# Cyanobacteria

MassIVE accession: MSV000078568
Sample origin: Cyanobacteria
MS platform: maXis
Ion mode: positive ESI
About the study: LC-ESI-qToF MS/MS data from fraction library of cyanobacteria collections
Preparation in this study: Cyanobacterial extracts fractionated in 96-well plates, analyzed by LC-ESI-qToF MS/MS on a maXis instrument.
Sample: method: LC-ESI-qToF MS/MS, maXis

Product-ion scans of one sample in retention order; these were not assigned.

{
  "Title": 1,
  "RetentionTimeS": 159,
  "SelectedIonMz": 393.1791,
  "data": [[149.021, 999], [167.031, 573], [193.087, 382], [207.095, 426], [209.115, 417], [228.932, 399], [240.057, 382], [243.081, 504], [261.112, 399], [282.976, 382], [283.096, 399], [314.994, 573], [329.175, 426], [344.900, 434], [345.092, 417], [355.210, 399], [368.264, 434], [391.280, 399]]
}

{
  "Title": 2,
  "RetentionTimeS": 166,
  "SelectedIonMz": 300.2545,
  "data": [[105.072, 434], [130.055, 456], [140.144, 999], [162.972, 823], [173.014, 397], [182.061, 470], [188.036, 434], [189.088, 448], [191.178, 404], [209.152, 544], [212.068, 478], [221.114, 434], [235.140, 463], [240.235, 610], [240.986, 691], [245.113, 404], [255.114, 478], [261.118, 404]]
}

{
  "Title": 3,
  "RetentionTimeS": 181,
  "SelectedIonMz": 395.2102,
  "data": [[133.019, 122], [155.114, 108], [177.088, 134], [191.068, 110], [195.099, 116], [199.115, 118], [259.103, 112], [269.155, 118], [271.035, 112], [279.142, 110], [304.160, 150], [315.109, 140], [317.999, 114], [321.173, 187], [348.153, 116], [376.208, 132], [393.150, 151], [393.222, 999]]
}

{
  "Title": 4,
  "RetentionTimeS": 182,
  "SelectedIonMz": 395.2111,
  "data": [[113.102, 98], [179.112, 92], [183.101, 89], [189.052, 90], [194.091, 120], [237.066, 106], [247.092, 86], [247.189, 90], [249.148, 84], [261.150, 148], [312.165, 105], [327.175, 84], [329.173, 148], [337.145, 93], [346.385, 93], [375.228, 133], [393.152, 143], [393.223, 999]]
}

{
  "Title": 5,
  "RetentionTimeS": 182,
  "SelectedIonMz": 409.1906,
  "data": [[117.072, 457], [143.073, 720], [153.061, 434], [155.077, 480], [173.096, 434], [189.061, 441], [191.143, 790], [203.108, 782], [223.090, 999], [252.143, 449], [265.149, 550], [303.671, 503], [332.102, 434], [356.196, 813], [365.183, 465], [406.198, 519], [407.202, 960], [407.251, 565]]
}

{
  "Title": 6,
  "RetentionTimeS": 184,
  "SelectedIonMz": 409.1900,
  "data": [[155.108, 120], [163.112, 155], [179.108, 185], [191.068, 116], [223.095, 127], [235.094, 146], [255.132, 135], [309.167, 176], [321.170, 127], [336.187, 137], [339.174, 148], [341.228, 153], [345.205, 150], [346.196, 138], [373.197, 140], [375.210, 155], [393.223, 381], [407.204, 999]]
}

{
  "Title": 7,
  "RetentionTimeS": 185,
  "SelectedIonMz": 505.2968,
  "data": [[161.097, 770], [174.028, 796], [179.101, 662], [189.058, 702], [215.071, 756], [239.089, 689], [275.115, 662], [299.129, 959], [302.099, 689], [308.132, 648], [331.222, 796], [333.194, 662], [340.156, 743], [367.126, 891], [370.128, 999], [373.147, 716], [383.190, 648], [419.181, 851]]
}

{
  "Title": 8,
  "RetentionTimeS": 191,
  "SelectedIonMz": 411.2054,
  "data": [[109.048, 57], [121.105, 50], [129.070, 68], [207.145, 48], [223.095, 165], [250.146, 52], [263.254, 50], [279.154, 66], [291.162, 66], [295.114, 50], [329.173, 48], [365.193, 372], [373.197, 52], [373.839, 57], [391.212, 104], [393.223, 70], [394.227, 110], [409.219, 999]]
}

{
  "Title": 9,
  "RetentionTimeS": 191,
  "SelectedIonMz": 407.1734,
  "data": [[121.103, 556], [135.120, 999], [161.019, 375], [165.106, 356], [223.094, 500], [223.133, 362], [231.100, 462], [251.159, 487], [277.148, 387], [303.203, 418], [305.169, 556], [307.199, 506], [321.168, 375], [337.234, 905], [338.257, 406], [365.194, 949], [375.229, 362], [405.185, 600]]
}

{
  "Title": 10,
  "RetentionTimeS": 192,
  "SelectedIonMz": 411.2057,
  "data": [[143.092, 75], [147.051, 73], [147.085, 81], [196.112, 75], [201.083, 97], [223.096, 198], [223.137, 86], [233.123, 93], [279.160, 95], [337.195, 101], [346.174, 79], [365.195, 529], [366.193, 238], [391.220, 145], [393.218, 159], [394.226, 101], [395.240, 90], [409.223, 999]]
}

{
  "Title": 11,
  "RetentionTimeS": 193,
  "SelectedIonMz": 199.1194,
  "data": [[106.069, 69], [107.085, 108], [121.103, 72], [122.101, 80], [123.079, 69], [127.118, 86], [135.119, 149], [138.075, 86], [150.954, 76], [154.045, 90], [163.115, 132], [164.113, 101], [167.104, 86], [168.072, 74], [176.990, 88], [181.123, 999], [182.124, 222], [195.038, 79]]
}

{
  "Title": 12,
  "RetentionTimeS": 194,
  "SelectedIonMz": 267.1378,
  "data": [[109.069, 240], [115.131, 217], [123.117, 305], [135.113, 252], [147.118, 221], [149.053, 290], [149.094, 278], [178.091, 271], [181.121, 335], [189.093, 427], [191.107, 343], [192.021, 221], [200.094, 214], [219.097, 492], [242.138, 221], [248.110, 385], [249.156, 320], [265.140, 999]]
}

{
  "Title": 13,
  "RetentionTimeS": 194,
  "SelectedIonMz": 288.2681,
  "data": [[109.065, 599], [131.049, 505], [133.099, 589], [133.959, 999], [145.121, 578], [146.035, 494], [152.943, 547], [155.110, 620], [165.091, 505], [179.061, 589], [203.076, 547], [204.118, 536], [206.110, 589], [217.119, 620], [218.102, 768], [235.070, 684], [244.266, 778], [277.082, 704]]
}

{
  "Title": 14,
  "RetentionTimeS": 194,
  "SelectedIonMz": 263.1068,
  "data": [[98.975, 100], [135.118, 120], [140.072, 112], [155.049, 98], [167.073, 100], [173.066, 147], [173.139, 108], [181.120, 137], [199.136, 108], [203.104, 999], [204.109, 192], [206.121, 110], [207.142, 121], [222.137, 139], [223.045, 100], [223.125, 112], [223.952, 118], [261.130, 488]]
}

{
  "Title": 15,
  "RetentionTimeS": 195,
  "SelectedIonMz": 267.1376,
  "data": [[107.084, 255], [109.030, 230], [131.957, 194], [159.121, 205], [165.127, 266], [177.090, 345], [189.086, 402], [201.170, 226], [205.086, 201], [213.098, 226], [217.101, 277], [219.096, 370], [223.115, 201], [227.117, 234], [247.139, 205], [249.145, 409], [257.718, 208], [265.140, 999]]
}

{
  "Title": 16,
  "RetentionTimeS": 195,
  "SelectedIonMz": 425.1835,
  "data": [[148.993, 207], [189.081, 371], [190.140, 207], [201.009, 218], [214.101, 210], [219.105, 218], [237.074, 724], [239.166, 243], [247.128, 207], [248.134, 207], [267.163, 293], [273.115, 228], [291.196, 203], [295.155, 268], [341.221, 221], [379.173, 999], [380.176, 535], [423.212, 235]]
}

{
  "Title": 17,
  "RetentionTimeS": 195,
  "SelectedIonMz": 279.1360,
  "data": [[101.004, 93], [171.077, 48], [181.103, 57], [187.082, 59], [195.085, 55], [201.080, 50], [203.104, 999], [204.110, 149], [221.115, 108], [230.091, 47], [233.170, 49], [240.063, 72], [249.160, 47], [256.079, 49], [257.076, 51], [258.074, 57], [277.142, 66], [277.173, 86]]
}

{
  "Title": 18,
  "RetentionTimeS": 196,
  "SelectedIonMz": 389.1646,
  "data": [[145.123, 572], [149.025, 660], [157.127, 621], [161.099, 805], [205.119, 873], [213.147, 572], [234.162, 602], [248.969, 602], [291.193, 795], [311.164, 776], [319.227, 679], [329.118, 767], [337.237, 999], [338.235, 631], [347.173, 864], [367.137, 650], [371.189, 621], [387.179, 990]]
}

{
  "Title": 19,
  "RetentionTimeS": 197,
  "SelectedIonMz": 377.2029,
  "data": [[132.107, 182], [147.087, 162], [164.039, 170], [181.151, 156], [187.120, 165], [194.130, 159], [207.135, 294], [208.137, 170], [233.118, 300], [247.095, 182], [248.119, 170], [278.142, 159], [297.178, 203], [329.172, 259], [335.176, 167], [360.289, 191], [370.925, 165], [375.214, 999]]
}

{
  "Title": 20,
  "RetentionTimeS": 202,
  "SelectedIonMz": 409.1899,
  "data": [[166.092, 48], [193.082, 58], [195.098, 60], [223.094, 51], [223.131, 95], [249.146, 58], [279.159, 57], [298.184, 50], [333.213, 64], [335.187, 51], [349.190, 50], [363.177, 101], [365.193, 188], [366.198, 61], [391.208, 72], [392.200, 50], [393.222, 178], [407.204, 999]]
}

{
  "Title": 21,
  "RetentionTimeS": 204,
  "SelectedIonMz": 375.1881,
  "data": [[131.084, 341], [133.069, 257], [145.065, 303], [163.120, 247], [169.108, 285], [233.164, 257], [263.156, 271], [267.144, 252], [281.207, 243], [283.178, 275], [287.159, 303], [288.148, 266], [297.164, 364], [329.181, 420], [331.194, 313], [333.219, 243], [347.159, 243], [373.200, 999]]
}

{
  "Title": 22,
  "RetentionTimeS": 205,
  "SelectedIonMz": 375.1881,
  "data": [[117.071, 551], [121.103, 712], [143.067, 632], [145.105, 608], [154.101, 586], [156.096, 597], [157.101, 551], [173.092, 781], [187.117, 792], [201.150, 608], [213.127, 562], [221.094, 654], [227.146, 608], [256.234, 574], [275.199, 586], [331.192, 678], [357.197, 999], [373.198, 689]]
}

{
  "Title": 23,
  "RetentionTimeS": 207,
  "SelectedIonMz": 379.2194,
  "data": [[91.054, 70], [108.053, 67], [133.067, 76], [135.048, 87], [135.115, 69], [149.062, 76], [207.136, 94], [214.103, 67], [217.162, 71], [231.104, 67], [243.179, 112], [293.178, 64], [327.674, 70], [364.255, 88], [372.147, 71], [375.218, 102], [376.224, 99], [377.230, 999]]
}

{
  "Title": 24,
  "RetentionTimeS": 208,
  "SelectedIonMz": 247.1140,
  "data": [[117.073, 215], [137.059, 215], [138.068, 215], [145.069, 200], [151.076, 474], [152.051, 244], [156.046, 200], [159.047, 215], [163.078, 318], [175.071, 207], [179.103, 407], [193.123, 999], [196.097, 422], [203.104, 322], [205.119, 370], [207.140, 981], [224.118, 207], [245.107, 318]]
}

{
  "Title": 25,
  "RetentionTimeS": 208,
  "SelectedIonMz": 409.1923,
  "data": [[94.073, 156], [125.075, 150], [125.097, 147], [139.009, 164], [182.025, 141], [187.112, 150], [203.101, 153], [220.079, 141], [249.145, 164], [249.238, 162], [281.212, 156], [307.153, 156], [309.176, 200], [319.196, 144], [327.152, 144], [333.173, 217], [375.212, 217], [407.205, 999]]
}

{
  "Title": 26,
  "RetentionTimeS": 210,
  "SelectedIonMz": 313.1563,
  "data": [[109.100, 806], [119.086, 709], [149.028, 854], [151.009, 773], [153.018, 822], [159.115, 918], [166.995, 790], [185.106, 838], [191.103, 773], [209.151, 773], [219.145, 741], [222.165, 790], [234.063, 822], [235.151, 935], [249.161, 999], [251.119, 967], [304.166, 725], [311.164, 838]]
}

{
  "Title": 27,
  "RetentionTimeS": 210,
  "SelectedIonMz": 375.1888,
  "data": [[95.089, 209], [105.069, 209], [119.075, 214], [147.123, 327], [191.148, 205], [201.132, 240], [204.060, 240], [205.165, 218], [221.191, 205], [271.132, 201], [275.087, 271], [293.136, 201], [295.242, 240], [313.183, 236], [318.981, 271], [320.048, 209], [347.232, 223], [373.198, 999]]
}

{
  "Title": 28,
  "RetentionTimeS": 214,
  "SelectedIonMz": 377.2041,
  "data": [[107.966, 98], [109.065, 102], [123.114, 125], [135.083, 119], [151.079, 144], [195.098, 127], [221.073, 105], [229.119, 97], [233.102, 107], [239.144, 131], [245.103, 120], [255.191, 115], [279.947, 117], [307.189, 97], [331.224, 125], [374.198, 114], [375.169, 98], [375.214, 999]]
}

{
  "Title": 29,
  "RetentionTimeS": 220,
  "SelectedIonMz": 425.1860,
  "data": [[155.090, 231], [169.089, 248], [223.128, 516], [230.183, 248], [231.138, 227], [237.075, 999], [288.924, 293], [293.172, 524], [321.164, 301], [333.163, 243], [351.016, 235], [361.196, 243], [375.215, 277], [379.175, 681], [380.178, 392], [381.171, 347], [407.199, 235], [423.274, 380]]
}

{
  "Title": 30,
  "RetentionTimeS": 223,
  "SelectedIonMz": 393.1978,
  "data": [[135.004, 266], [137.064, 262], [147.084, 281], [149.024, 599], [167.026, 285], [203.130, 266], [207.097, 319], [224.136, 319], [249.143, 343], [263.163, 271], [287.102, 285], [309.167, 571], [313.237, 281], [347.184, 999], [349.199, 571], [375.214, 709], [376.227, 347], [391.206, 523]]
}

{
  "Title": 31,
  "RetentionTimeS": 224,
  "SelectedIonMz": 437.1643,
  "data": [[140.152, 520], [166.995, 520], [193.094, 591], [201.107, 520], [221.143, 500], [231.138, 520], [232.104, 673], [233.111, 520], [234.121, 489], [251.154, 489], [303.118, 887], [315.180, 489], [347.142, 693], [354.252, 520], [406.194, 530], [419.249, 510], [420.251, 571], [435.233, 999]]
}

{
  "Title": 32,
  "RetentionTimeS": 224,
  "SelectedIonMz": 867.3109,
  "data": [[294.996, 28], [311.117, 23], [333.182, 25], [346.173, 22], [423.422, 21], [435.206, 22], [437.194, 94], [450.218, 22], [453.167, 999], [453.228, 48], [454.170, 275], [454.882, 24], [455.170, 119], [456.169, 29], [457.167, 21], [584.954, 25], [638.779, 24], [781.391, 24]]
}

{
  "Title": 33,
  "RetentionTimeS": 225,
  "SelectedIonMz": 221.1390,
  "data": [[91.058, 248], [105.071, 302], [118.160, 210], [125.055, 323], [126.855, 218], [132.082, 210], [146.119, 273], [149.023, 223], [151.075, 605], [151.144, 223], [157.054, 239], [161.133, 999], [162.083, 243], [162.146, 214], [179.146, 231], [179.967, 256], [198.960, 269], [207.066, 239]]
}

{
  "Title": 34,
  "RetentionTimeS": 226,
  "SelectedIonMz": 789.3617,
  "data": [[165.055, 37], [193.094, 44], [214.103, 41], [242.723, 35], [303.124, 39], [309.982, 41], [373.195, 97], [373.261, 38], [375.216, 62], [377.231, 100], [377.281, 37], [378.182, 42], [378.242, 97], [437.194, 999], [438.199, 270], [439.196, 62], [453.169, 48], [625.082, 36]]
}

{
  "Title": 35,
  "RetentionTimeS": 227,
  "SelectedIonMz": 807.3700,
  "data": [[191.147, 59], [203.108, 58], [217.077, 48], [390.200, 50], [391.211, 52], [392.216, 50], [393.225, 80], [395.251, 76], [419.246, 48], [425.210, 57], [432.891, 49], [437.193, 999], [437.269, 53], [438.194, 256], [439.196, 167], [453.164, 181], [454.165, 98], [786.472, 48]]
}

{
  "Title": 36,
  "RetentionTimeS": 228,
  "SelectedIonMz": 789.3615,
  "data": [[107.085, 28], [139.073, 25], [161.094, 25], [246.144, 30], [282.964, 25], [373.196, 112], [375.211, 57], [376.230, 26], [377.228, 62], [378.234, 58], [379.247, 64], [396.089, 25], [437.193, 999], [438.197, 374], [439.198, 46], [522.225, 29], [534.090, 25], [628.957, 25]]
}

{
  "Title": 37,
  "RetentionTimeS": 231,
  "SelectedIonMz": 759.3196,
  "data": [[280.180, 78], [288.922, 76], [347.177, 135], [361.187, 74], [388.234, 76], [407.142, 78], [421.264, 85], [428.844, 73], [435.013, 97], [437.194, 999], [438.200, 221], [439.203, 89], [441.215, 74], [453.170, 85], [455.184, 87], [501.771, 90], [598.846, 89], [599.357, 83]]
}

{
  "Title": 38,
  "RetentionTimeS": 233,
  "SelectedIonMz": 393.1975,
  "data": [[149.031, 435], [165.060, 237], [165.089, 282], [205.085, 306], [209.119, 289], [224.136, 244], [235.131, 240], [249.146, 539], [275.162, 275], [278.148, 268], [290.137, 282], [319.195, 275], [332.227, 324], [347.184, 978], [349.198, 265], [362.250, 261], [375.213, 292], [391.210, 999]]
}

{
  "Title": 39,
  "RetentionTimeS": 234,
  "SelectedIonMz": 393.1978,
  "data": [[92.077, 228], [117.071, 208], [149.025, 192], [167.034, 511], [169.138, 228], [201.096, 198], [205.086, 319], [206.086, 290], [209.120, 195], [223.127, 361], [227.211, 195], [267.119, 185], [317.172, 254], [347.185, 797], [348.183, 452], [375.221, 211], [376.213, 185], [391.207, 999]]
}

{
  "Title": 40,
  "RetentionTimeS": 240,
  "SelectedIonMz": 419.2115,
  "data": [[104.957, 159], [124.092, 181], [149.028, 171], [229.059, 209], [257.985, 159], [269.212, 159], [273.137, 249], [293.137, 205], [294.197, 199], [317.150, 165], [328.204, 162], [331.149, 476], [332.150, 230], [345.168, 286], [360.227, 184], [371.182, 159], [416.210, 193], [417.227, 999]]
}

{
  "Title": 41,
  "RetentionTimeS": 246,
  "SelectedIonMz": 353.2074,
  "data": [[135.078, 128], [157.103, 133], [163.075, 192], [177.088, 83], [199.132, 167], [215.145, 120], [216.140, 100], [217.142, 126], [233.153, 950], [234.160, 192], [243.176, 98], [271.171, 209], [289.180, 999], [290.183, 314], [335.220, 605], [336.228, 138], [337.237, 86], [351.209, 127]]
}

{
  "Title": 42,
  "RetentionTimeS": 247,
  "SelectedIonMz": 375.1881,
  "data": [[131.082, 363], [135.082, 384], [143.070, 384], [151.110, 349], [233.118, 531], [243.136, 377], [248.143, 342], [279.142, 363], [287.158, 419], [293.212, 433], [308.953, 377], [329.171, 782], [329.222, 349], [342.968, 363], [346.929, 349], [354.144, 440], [357.208, 524], [373.204, 999]]
}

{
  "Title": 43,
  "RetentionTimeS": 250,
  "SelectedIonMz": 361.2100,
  "data": [[137.062, 366], [139.043, 373], [161.137, 352], [195.174, 394], [207.145, 408], [211.029, 352], [211.165, 457], [218.160, 408], [223.098, 366], [251.048, 359], [261.179, 422], [301.220, 366], [304.122, 394], [320.156, 366], [327.171, 394], [359.178, 999], [359.214, 366], [359.259, 394]]
}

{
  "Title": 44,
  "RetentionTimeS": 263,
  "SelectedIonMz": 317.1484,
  "data": [[107.964, 100], [117.071, 103], [135.041, 94], [170.123, 94], [177.125, 91], [213.170, 91], [225.183, 91], [237.225, 91], [245.116, 105], [275.168, 87], [276.132, 87], [283.034, 91], [283.128, 91], [291.107, 87], [297.181, 125], [315.161, 171], [315.191, 121], [315.226, 999]]
}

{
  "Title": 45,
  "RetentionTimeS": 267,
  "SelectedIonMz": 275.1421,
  "data": [[135.085, 412], [147.020, 344], [147.075, 608], [163.909, 324], [182.025, 446], [195.100, 358], [199.149, 338], [201.921, 324], [203.147, 358], [207.108, 344], [213.969, 331], [227.176, 412], [227.875, 351], [230.118, 331], [233.070, 324], [234.945, 338], [254.061, 344], [273.147, 999]]
}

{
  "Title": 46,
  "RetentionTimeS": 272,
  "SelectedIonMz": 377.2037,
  "data": [[113.067, 197], [159.083, 155], [187.068, 132], [213.135, 122], [218.171, 150], [223.129, 173], [224.139, 132], [235.132, 235], [269.157, 145], [271.132, 137], [279.089, 140], [294.170, 124], [329.182, 127], [331.193, 287], [359.222, 311], [360.225, 313], [361.221, 171], [375.213, 999]]
}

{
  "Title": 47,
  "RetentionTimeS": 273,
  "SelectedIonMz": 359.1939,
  "data": [[117.073, 310], [158.967, 298], [164.082, 428], [167.013, 310], [199.149, 279], [203.118, 292], [211.150, 285], [213.094, 310], [213.169, 292], [215.100, 298], [220.940, 285], [223.083, 317], [246.897, 279], [260.035, 285], [261.056, 317], [327.401, 279], [338.308, 310], [357.204, 999]]
}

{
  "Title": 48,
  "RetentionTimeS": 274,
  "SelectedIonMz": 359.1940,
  "data": [[123.121, 571], [128.061, 625], [135.013, 505], [135.078, 593], [181.127, 505], [191.106, 516], [205.151, 472], [226.956, 494], [284.089, 494], [301.145, 527], [308.897, 494], [314.178, 505], [321.103, 603], [323.195, 472], [339.242, 483], [342.219, 494], [357.205, 999], [357.299, 834]]
}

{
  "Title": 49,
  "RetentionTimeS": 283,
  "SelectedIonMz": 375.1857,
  "data": [[98.987, 223], [175.080, 250], [227.108, 223], [228.104, 273], [241.078, 236], [249.164, 291], [251.125, 327], [273.152, 254], [275.915, 227], [280.881, 232], [289.175, 304], [299.163, 504], [306.118, 227], [331.187, 291], [332.883, 250], [335.695, 254], [359.214, 999], [373.197, 749]]
}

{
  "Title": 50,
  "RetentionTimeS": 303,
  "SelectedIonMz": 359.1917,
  "data": [[135.046, 392], [154.085, 311], [157.100, 377], [158.963, 303], [177.102, 363], [211.134, 363], [229.124, 348], [259.177, 363], [267.090, 355], [277.172, 311], [295.227, 355], [313.193, 311], [326.223, 333], [341.310, 311], [342.226, 348], [350.791, 429], [357.145, 999], [357.208, 466]]
}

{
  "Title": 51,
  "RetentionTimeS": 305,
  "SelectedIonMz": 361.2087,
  "data": [[119.093, 101], [129.070, 78], [139.111, 67], [141.071, 74], [163.073, 80], [163.124, 90], [195.116, 83], [229.202, 83], [232.079, 142], [252.115, 117], [267.933, 70], [273.178, 72], [278.070, 91], [281.201, 67], [283.122, 80], [315.111, 99], [359.172, 99], [359.219, 999]]
}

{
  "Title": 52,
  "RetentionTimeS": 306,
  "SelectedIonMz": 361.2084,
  "data": [[117.070, 35], [119.093, 39], [135.125, 48], [147.080, 38], [148.122, 38], [159.088, 54], [171.114, 47], [176.010, 40], [177.134, 38], [179.112, 37], [187.111, 37], [239.139, 38], [239.250, 38], [261.147, 37], [298.171, 47], [317.166, 40], [343.681, 41], [359.218, 999]]
}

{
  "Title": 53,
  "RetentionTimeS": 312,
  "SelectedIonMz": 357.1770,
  "data": [[121.110, 950], [131.083, 838], [145.099, 660], [147.113, 838], [150.134, 709], [155.052, 709], [200.122, 999], [202.125, 709], [203.146, 709], [204.890, 773], [209.221, 709], [243.062, 870], [257.184, 741], [273.183, 902], [274.182, 676], [276.199, 773], [292.196, 902], [321.236, 789]]
}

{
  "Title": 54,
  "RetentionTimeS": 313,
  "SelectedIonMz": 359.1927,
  "data": [[123.079, 642], [137.056, 535], [158.021, 547], [177.091, 737], [187.115, 725], [193.153, 999], [212.996, 666], [235.135, 571], [250.094, 571], [259.199, 642], [263.157, 523], [277.003, 583], [277.175, 844], [278.190, 607], [285.108, 547], [293.200, 571], [304.195, 583], [315.196, 547]]
}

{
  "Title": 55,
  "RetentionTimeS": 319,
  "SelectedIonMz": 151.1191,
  "data": [[65.098, 141], [78.924, 141], [106.069, 154], [111.010, 157], [115.052, 125], [120.081, 122], [121.086, 125], [132.012, 173], [134.096, 407], [135.104, 999], [136.111, 160], [149.112, 118]]
}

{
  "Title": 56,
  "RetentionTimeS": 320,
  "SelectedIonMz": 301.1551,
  "data": [[133.070, 602], [147.117, 999], [152.118, 627], [177.113, 538], [193.112, 589], [204.107, 717], [207.066, 627], [214.932, 653], [219.099, 551], [221.260, 781], [223.031, 576], [229.193, 589], [257.195, 551], [259.283, 640], [282.279, 576], [286.096, 666], [298.941, 551], [299.167, 679]]
}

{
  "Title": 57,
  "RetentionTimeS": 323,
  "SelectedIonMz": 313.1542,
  "data": [[205.115, 698], [210.810, 761], [213.139, 809], [215.177, 651], [217.143, 777], [220.134, 936], [232.922, 634], [239.906, 666], [248.966, 714], [259.072, 651], [263.200, 746], [265.186, 666], [274.259, 746], [293.221, 682], [294.203, 777], [301.109, 999], [309.175, 651], [311.223, 651]]
}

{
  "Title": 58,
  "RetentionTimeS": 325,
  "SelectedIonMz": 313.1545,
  "data": [[56.917, 613], [120.035, 626], [131.092, 546], [133.102, 559], [139.022, 546], [161.098, 586], [219.092, 573], [225.178, 546], [226.135, 999], [247.086, 506], [248.898, 493], [255.094, 866], [257.186, 613], [293.205, 652], [294.210, 626], [295.169, 519], [297.190, 586], [311.146, 679]]
}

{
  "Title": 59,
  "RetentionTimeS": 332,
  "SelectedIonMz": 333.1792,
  "data": [[131.087, 708], [135.080, 999], [155.106, 759], [163.073, 708], [182.080, 582], [189.091, 569], [214.917, 708], [221.130, 633], [236.127, 696], [271.170, 987], [272.180, 607], [273.185, 607], [289.181, 658], [291.900, 582], [293.224, 696], [303.883, 746], [317.210, 569], [331.206, 594]]
}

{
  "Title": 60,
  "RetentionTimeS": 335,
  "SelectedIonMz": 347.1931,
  "data": [[113.093, 708], [129.054, 607], [143.088, 695], [145.066, 657], [146.069, 543], [147.117, 771], [156.893, 632], [164.109, 607], [187.110, 607], [191.930, 632], [211.079, 619], [249.145, 556], [262.854, 569], [286.312, 632], [289.018, 632], [290.969, 569], [301.222, 999], [345.200, 797]]
}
